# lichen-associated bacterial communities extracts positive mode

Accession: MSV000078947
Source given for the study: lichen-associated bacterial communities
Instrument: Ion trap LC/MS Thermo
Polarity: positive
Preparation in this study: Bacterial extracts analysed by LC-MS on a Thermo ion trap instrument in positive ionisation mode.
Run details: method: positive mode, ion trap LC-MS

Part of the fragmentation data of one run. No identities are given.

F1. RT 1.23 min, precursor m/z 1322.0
m/z (Th)	relative abundance
442.8	47
766.0	64
778.3	40
846.7	65
866.1	65
867.0	40
878.1	90
879.3	89
936.2	32
967.2	37
978.1	243
990.0	254
991.4	54
1019.8	39
1070.0	62
1078.0	265
1079.0	55
1090.0	644
1091.0	39
1190.0	1000
1191.1	104
1208.3	44

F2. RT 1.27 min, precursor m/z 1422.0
m/z (Th)	relative abundance
665.8	69
766.1	60
767.2	36
777.9	74
855.1	53
976.0	65
978.0	258
978.9	68
1058.1	125
1077.4	42
1078.0	481
1079.1	87
1090.0	509
1091.0	118
1169.9	44
1178.0	131
1189.9	1000
1191.0	313
1198.0	53
1289.9	973
1291.0	350
1402.1	33

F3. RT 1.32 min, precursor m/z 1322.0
m/z (Th)	relative abundance
766.1	148
767.4	46
778.1	57
843.7	59
866.0	95
866.7	53
867.7	60
878.1	182
879.0	131
957.9	60
967.2	46
978.2	143
979.0	54
990.1	411
991.0	74
1077.9	209
1078.8	105
1090.0	681
1091.0	108
1170.1	54
1190.0	1000
1191.1	222

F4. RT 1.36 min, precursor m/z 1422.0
m/z (Th)	relative abundance
846.2	47
866.0	125
867.1	40
878.0	52
958.1	83
966.3	55
978.1	215
979.4	32
1070.1	32
1077.8	195
1079.0	125
1089.9	420
1091.0	39
1107.9	41
1177.9	216
1179.1	45
1189.3	88
1190.1	870
1190.9	72
1270.0	34
1290.0	1000
1291.1	220

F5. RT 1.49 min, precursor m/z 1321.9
m/z (Th)	relative abundance
522.1	58
581.1	50
755.2	35
758.0	52
765.9	112
777.9	34
865.9	50
878.0	221
879.1	35
967.1	43
970.7	62
978.0	219
979.2	66
990.0	181
991.0	87
1078.0	239
1079.0	46
1089.9	668
1091.0	95
1170.6	34
1190.0	1000
1191.0	170

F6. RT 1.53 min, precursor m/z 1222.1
m/z (Th)	relative abundance
725.8	23
738.1	30
746.0	22
766.1	79
767.1	24
776.2	21
778.1	86
779.1	25
866.0	29
876.4	22
877.2	25
878.1	83
879.0	61
890.0	103
957.9	41
978.1	251
979.1	29
990.1	358
991.1	30
1069.8	40
1090.0	1000
1091.0	72

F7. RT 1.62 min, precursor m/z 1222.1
m/z (Th)	relative abundance
420.7	34
443.1	47
645.6	21
687.1	30
737.7	31
746.3	30
757.8	31
778.2	48
858.0	21
866.2	42
878.1	157
879.1	32
890.1	93
958.2	24
978.1	265
979.2	93
990.0	304
991.0	41
1069.9	46
1090.0	1000
1091.3	131
1221.7	25

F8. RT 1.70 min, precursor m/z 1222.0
m/z (Th)	relative abundance
646.3	26
654.0	24
765.9	32
778.1	61
857.9	38
865.7	44
878.1	236
879.1	27
890.1	96
958.0	46
978.0	241
978.9	66
990.0	363
1090.1	1000
1090.9	42

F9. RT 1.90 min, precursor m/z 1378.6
m/z (Th)	relative abundance
425.0	315
795.2	568
860.5	42
936.7	462
959.1	1000
988.3	89
1046.1	288
1132.0	82
1146.0	223
1208.0	492
1237.5	158
1299.2	74
1332.6	433
1359.3	115
1360.8	166
1378.8	158

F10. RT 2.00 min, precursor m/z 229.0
m/z (Th)	relative abundance
70.8	20
101.0	27
111.0	25
128.8	437
140.3	21
140.9	42
146.8	530
193.0	153
210.8	1000

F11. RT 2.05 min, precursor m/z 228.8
m/z (Th)	relative abundance
71.0	103
82.7	25
100.9	65
110.3	25
111.1	68
128.8	591
140.9	144
145.6	81
146.8	974
155.0	47
167.2	28
169.1	20
172.9	30
193.1	73
200.8	22
210.9	1000
226.2	34
228.9	70

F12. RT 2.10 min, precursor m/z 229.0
m/z (Th)	relative abundance
71.0	32
83.0	44
100.9	62
110.9	92
128.8	556
140.9	124
146.8	699
193.0	183
210.2	46
210.9	1000

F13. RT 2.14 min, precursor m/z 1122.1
m/z (Th)	relative abundance
463.0	22
546.0	28
554.0	30
666.0	73
674.8	44
678.1	30
757.9	29
766.2	84
767.1	42
778.1	136
779.1	20
790.4	52
857.7	23
870.0	23
877.8	221
878.8	86
890.0	259
969.9	36
990.1	1000
991.0	85
1079.7	61

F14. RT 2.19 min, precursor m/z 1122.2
m/z (Th)	relative abundance
452.1	21
554.2	25
658.0	21
666.0	51
678.1	24
738.1	26
745.9	23
765.9	95
766.6	24
778.0	183
786.4	23
790.1	22
858.0	23
878.0	374
879.0	62
890.0	372
891.1	58
970.1	48
990.1	1000
991.2	31
1007.9	41

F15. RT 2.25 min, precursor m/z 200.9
m/z (Th)	relative abundance
101.0	48
110.9	138
127.3	24
128.8	1000
146.8	180
155.0	25
182.9	263
200.9	28

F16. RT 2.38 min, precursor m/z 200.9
m/z (Th)	relative abundance
101.0	35
110.9	214
127.8	74
128.8	1000
146.8	129
182.9	344

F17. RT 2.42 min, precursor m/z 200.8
m/z (Th)	relative abundance
101.0	26
110.9	175
128.0	111
128.8	1000
145.7	32
146.8	241
164.9	22
182.3	36
182.9	339
201.0	25

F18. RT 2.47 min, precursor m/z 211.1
m/z (Th)	relative abundance
69.9	321
85.2	26
85.9	253
113.0	38
119.0	33
126.9	49
128.7	97
138.1	102
142.0	49
147.1	51
154.9	86
165.0	25
166.3	88
167.0	28
168.9	29
174.8	75
182.4	89
183.1	1000
192.9	489
194.1	125
200.9	33
204.7	25

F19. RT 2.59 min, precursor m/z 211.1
m/z (Th)	relative abundance
69.9	333
71.0	22
85.9	336
110.8	27
126.9	152
128.7	54
138.2	137
140.9	129
147.1	85
153.4	70
154.6	36
155.2	63
164.9	93
166.4	179
167.0	39
169.1	24
175.0	111
180.6	47
183.0	1000
186.5	20
193.0	625
194.1	374

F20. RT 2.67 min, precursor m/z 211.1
m/z (Th)	relative abundance
70.0	369
71.0	56
85.9	305
113.6	33
125.2	25
127.2	22
138.2	135
140.7	101
146.8	25
155.0	78
157.4	52
165.9	107
167.2	33
172.5	23
175.1	54
181.2	37
182.4	80
183.1	1000
192.3	22
193.0	536
194.1	163

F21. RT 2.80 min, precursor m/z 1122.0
m/z (Th)	relative abundance
322.1	33
443.5	36
566.3	38
646.1	25
666.2	25
667.2	45
677.9	45
757.9	34
766.1	37
778.0	156
790.1	77
858.3	37
877.9	287
879.1	56
890.0	317
890.7	23
970.0	27
990.0	1000
991.0	28

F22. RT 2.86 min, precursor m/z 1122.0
m/z (Th)	relative abundance
442.1	25
544.3	35
666.0	41
675.9	23
678.2	44
757.9	43
766.1	44
767.0	26
777.9	64
778.8	73
790.0	85
857.9	87
878.0	292
879.1	32
890.1	389
969.7	43
989.4	33
990.0	1000

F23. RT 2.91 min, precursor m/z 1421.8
m/z (Th)	relative abundance
654.1	44
666.0	30
753.8	30
765.9	40
866.1	103
878.0	23
958.1	58
965.9	49
967.1	42
978.0	81
979.1	60
1078.0	332
1078.9	74
1090.1	258
1090.9	140
1159.1	23
1169.8	62
1178.1	127
1189.9	688
1190.9	86
1290.0	1000
1290.9	121

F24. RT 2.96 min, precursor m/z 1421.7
m/z (Th)	relative abundance
746.2	56
766.2	92
767.1	79
845.9	93
858.2	33
866.5	164
878.2	51
946.0	37
966.0	67
978.1	234
978.8	35
1057.4	33
1078.0	293
1079.0	115
1090.0	524
1091.0	107
1178.0	202
1178.9	71
1190.0	833
1190.9	128
1289.9	1000
1290.9	152

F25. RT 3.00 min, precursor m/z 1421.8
m/z (Th)	relative abundance
653.8	63
765.8	43
851.8	44
866.0	45
877.8	40
935.9	52
966.2	41
978.0	164
979.2	48
1065.6	53
1070.1	35
1078.1	348
1090.1	517
1090.8	81
1178.0	158
1178.9	59
1190.0	745
1190.9	169
1197.1	56
1289.9	1000
1290.8	175
1394.4	67

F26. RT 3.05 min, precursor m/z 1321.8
m/z (Th)	relative abundance
646.1	33
666.1	61
758.1	28
766.3	66
866.0	29
878.0	120
879.0	33
958.0	62
966.0	39
977.9	240
979.1	41
989.4	33
990.1	168
991.1	147
1070.1	53
1078.0	317
1079.1	54
1090.1	722
1090.9	33
1170.6	29
1189.9	1000
1190.9	110

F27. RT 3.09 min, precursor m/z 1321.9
m/z (Th)	relative abundance
533.9	39
743.9	65
766.1	222
777.7	35
846.9	42
866.0	177
878.0	327
958.3	98
978.0	201
978.8	32
989.9	399
991.1	50
1058.0	63
1078.1	352
1079.2	93
1089.9	652
1090.7	82
1091.3	38
1169.6	54
1190.0	1000
1191.2	101
1207.9	40

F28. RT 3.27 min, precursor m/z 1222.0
m/z (Th)	relative abundance
666.1	29
746.1	24
766.5	31
778.1	25
779.1	29
866.1	90
878.1	223
879.2	23
890.2	64
978.1	223
979.0	35
989.9	285
991.0	66
1090.0	1000
1091.1	58
1134.1	21

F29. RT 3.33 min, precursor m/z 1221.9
m/z (Th)	relative abundance
634.2	21
655.1	24
666.1	22
778.4	36
865.9	27
878.1	153
890.0	91
978.0	166
978.8	32
990.1	392
1069.9	32
1090.0	1000
1090.9	28
1107.7	26

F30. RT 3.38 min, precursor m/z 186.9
m/z (Th)	relative abundance
73.0	41
88.8	144
114.8	153
128.8	260
135.7	106
140.7	26
142.3	41
146.7	317
148.7	30
153.6	144
159.7	30
163.0	40
163.7	708
172.8	34
176.3	49
180.4	108
181.0	83
181.7	1000
